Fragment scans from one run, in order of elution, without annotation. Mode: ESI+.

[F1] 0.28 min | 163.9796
strong (>30%): 163.9805
medium (5-30%): 120.9695
weak (<5%): 85.0295 103.0419 104.0281

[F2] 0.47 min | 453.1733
strong (>30%): 132.1035 322.0775
medium (5-30%): 137.0486 194.0454 212.0559 240.0532 258.0688 286.0575 304.0698 323.0820

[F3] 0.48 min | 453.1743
strong (>30%): 132.1036 194.0472 322.0787
medium (5-30%): 86.0968 137.0472 212.0546 240.0530 258.0599 276.0744 304.0686

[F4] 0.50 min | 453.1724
strong (>30%): 132.1027 137.0458 322.0778
medium (5-30%): 212.0562 222.0444 258.0589 276.0765 286.0601 304.0658 323.0815

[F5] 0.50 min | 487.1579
strong (>30%): 120.0823 166.0890
medium (5-30%): 137.0476 148.0648 165.0557 182.0823 258.0652 304.0681 305.1068 322.0762

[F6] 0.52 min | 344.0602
strong (>30%): 344.0557
medium (5-30%): 105.0396 130.0492 152.0292 170.0409 184.9569 208.9185 215.0181 223.1393 329.8391

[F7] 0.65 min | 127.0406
strong (>30%): 127.0416
medium (5-30%): 84.9611 88.0226 98.9990 100.0744 103.0324 108.0421 124.0364

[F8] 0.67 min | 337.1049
strong (>30%): 337.1060
medium (5-30%): 116.9853 120.0708 160.9955 169.7948 188.9881 217.0419 236.0291 240.0406 331.2051

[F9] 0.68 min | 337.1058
strong (>30%): 337.1068
medium (5-30%): 86.0968 87.0424 152.0608 166.0849 173.0914 206.9237 254.9168 287.9821 332.9583

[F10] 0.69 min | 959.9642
strong (>30%): 959.9650
medium (5-30%): 214.0331 220.1195 242.0979 252.0698 367.1955 679.8778 681.0582 788.6187 809.7798

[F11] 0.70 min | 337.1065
strong (>30%): 337.1106
medium (5-30%): 101.0968 128.9895 166.0868 169.1117 201.1236 234.9268 278.9737 290.0793 335.2347

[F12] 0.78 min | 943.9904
strong (>30%): 943.9866
medium (5-30%): 188.0682 386.2578 447.8207 568.8064 659.3021 740.4955 774.8530 832.5567 838.7000

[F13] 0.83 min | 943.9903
strong (>30%): 943.9869
medium (5-30%): 370.4557 449.8187 554.1348 559.9110 580.2490 658.8613 702.5010 804.0370 830.3995

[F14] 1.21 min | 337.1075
strong (>30%): 337.1056
medium (5-30%): 193.9452 247.0485 290.0688 291.9997 295.7807 302.0020 302.8727 308.9139 320.8897

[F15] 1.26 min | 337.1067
strong (>30%): 337.1067
medium (5-30%): 132.9588 209.0359 223.1133 253.0191 266.9176 291.9542 294.0210 329.1893 335.2154

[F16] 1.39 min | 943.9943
strong (>30%): 943.9883
medium (5-30%): 187.0645 312.1419 404.9298 437.4891 500.2506 687.7377 738.2842 801.7925 854.3358

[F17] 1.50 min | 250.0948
strong (>30%): 136.0649
medium (5-30%): 145.9959 150.0582 185.0130 189.0650 220.0908 221.0400 232.0810 233.9945 247.1916

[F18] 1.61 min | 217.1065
strong (>30%): 217.1062
medium (5-30%): 154.0914 155.0331 159.0608 165.1361 166.1093 174.0334 174.9903 193.0032 208.1357

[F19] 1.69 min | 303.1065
strong (>30%): 136.0619 137.0617 301.1042 303.1064
medium (5-30%): 136.0439 175.1242 184.7838 197.0612 231.9991 265.0133

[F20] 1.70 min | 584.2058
strong (>30%): 325.1013 584.2081
medium (5-30%): 147.0584 149.0780 177.0354 231.0469 436.1238 437.1573 454.1459 455.1400

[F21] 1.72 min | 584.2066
strong (>30%): 325.1040 454.1368 584.2014
medium (5-30%): 136.0636 147.0621 177.0345 231.0423 437.1570 509.1807 566.1931

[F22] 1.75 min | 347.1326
strong (>30%): 347.1302
medium (5-30%): 86.0997 122.0600 130.0509 162.0290 170.0791 203.1194 243.0801 345.1231 345.2033

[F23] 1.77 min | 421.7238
strong (>30%): 86.0957 421.7252
medium (5-30%): 120.0821 136.0614 148.0622 201.1248 229.1207 255.1378 365.6938 419.2318

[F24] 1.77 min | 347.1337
strong (>30%): 170.0828 347.1326
medium (5-30%): 120.0843 130.0520 132.1047 136.0649 177.0367 217.1102 245.0670 302.0210

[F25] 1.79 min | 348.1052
strong (>30%): 84.0452 86.0974 130.0510 170.0818 243.0522 342.8462 348.1043
medium (5-30%): 155.0770 308.3766 345.6646

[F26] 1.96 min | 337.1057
strong (>30%): 337.1070
medium (5-30%): 79.9128 120.0809 159.0924 181.1212 261.0299 281.0821 306.0931 309.0912 334.0644

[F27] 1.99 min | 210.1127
strong (>30%): 210.1141
medium (5-30%): 120.0784 129.1380 149.0635 153.0832 154.0719 166.0871 195.1249

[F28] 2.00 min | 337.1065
strong (>30%): 337.1111
medium (5-30%): 124.0574 157.1148 174.1082 211.0563 213.9835 284.1409 285.7974 305.7964 329.1173

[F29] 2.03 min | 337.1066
strong (>30%): 337.1060
medium (5-30%): 116.0757 133.0884 179.0456 235.1427 236.1018 239.1383 264.1357 329.1281 335.1317

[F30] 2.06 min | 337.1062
strong (>30%): 337.1031
medium (5-30%): 120.0793 133.0368 195.0860 200.0824 256.9815 304.2794 307.1878 308.0863 324.1353

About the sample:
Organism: Mus musculus
Instrument: Bruker impact HD (Q-TOF)
Preparation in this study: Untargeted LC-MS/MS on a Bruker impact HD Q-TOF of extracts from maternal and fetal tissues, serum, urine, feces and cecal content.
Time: embryonic day 17.5
Material: fetal brain
Title: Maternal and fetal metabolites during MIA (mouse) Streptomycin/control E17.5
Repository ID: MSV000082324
